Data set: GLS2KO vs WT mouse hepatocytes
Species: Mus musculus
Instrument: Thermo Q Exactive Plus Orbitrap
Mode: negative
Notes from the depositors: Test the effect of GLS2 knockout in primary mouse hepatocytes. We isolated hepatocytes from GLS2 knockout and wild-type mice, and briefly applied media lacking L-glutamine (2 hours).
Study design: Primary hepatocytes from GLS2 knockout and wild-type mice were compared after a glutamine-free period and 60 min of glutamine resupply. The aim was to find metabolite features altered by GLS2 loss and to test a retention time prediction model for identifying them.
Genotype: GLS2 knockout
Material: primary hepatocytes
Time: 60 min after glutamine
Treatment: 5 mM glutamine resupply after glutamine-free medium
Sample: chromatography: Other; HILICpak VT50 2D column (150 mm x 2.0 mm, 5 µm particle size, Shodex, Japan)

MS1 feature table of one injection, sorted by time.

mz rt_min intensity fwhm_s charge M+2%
126.5565 57.38 7.1e4 21 - -
91.0302 57.39 5.5e4 7 - -
160.0615 57.41 3.2e5 332 - -
119.0350 57.41 2.6e5 29 1 19
72.9931 57.41 2.6e5 10 - -
96.9601 57.41 1.9e5 46 - -
126.8856 57.41 1.8e5 3 - -
128.0352 57.41 1.6e5 27 - -
126.9254 57.41 1.4e5 9 - -
126.0310 57.41 1.2e5 36 - -
126.8581 57.41 1.1e5 9 - -
68.0142 57.41 1.1e5 6 - -
100.9532 57.41 9.8e4 213 - -
165.0193 57.41 9.7e4 69 - -
274.0334 57.41 8.7e4 321 - -
103.0149 57.44 5.7e4 123 - -
127.6018 57.47 1.2e5 16 - -
126.9245 57.48 1.6e5 3 - -
126.8849 57.48 1.3e5 9 - -
127.0515 57.49 1.7e5 3 - -
302.9930 57.49 1.2e5 266 - -
98.8483 57.49 9.8e4 5 - -
74.9422 57.49 7.1e4 5 - -
127.2546 57.51 5.6e4 11 - -
119.0354 57.54 1.6e5 3 - -
126.8834 57.54 6.6e4 5 - -
103.0149 57.58 5.1e4 20 - -
91.0037 57.61 3.4e5 92 - -
188.9055 57.61 2.8e5 165 - -
72.9931 57.61 2.4e5 8 - -
68.0142 57.61 1.2e5 14 - -
127.6021 57.61 1.2e5 13 - -
99.0496 57.62 1.4e5 3 - -
126.2132 57.62 1.1e5 9 - -
227.9164 57.62 7.0e4 32 - -
372.6661 57.62 6.1e4 3 - -
91.0302 57.62 5.0e4 10 - -
96.9601 57.64 1.6e5 16 - -
126.8589 57.65 7.1e4 7 - -
72.9931 57.70 2.5e5 14 - -
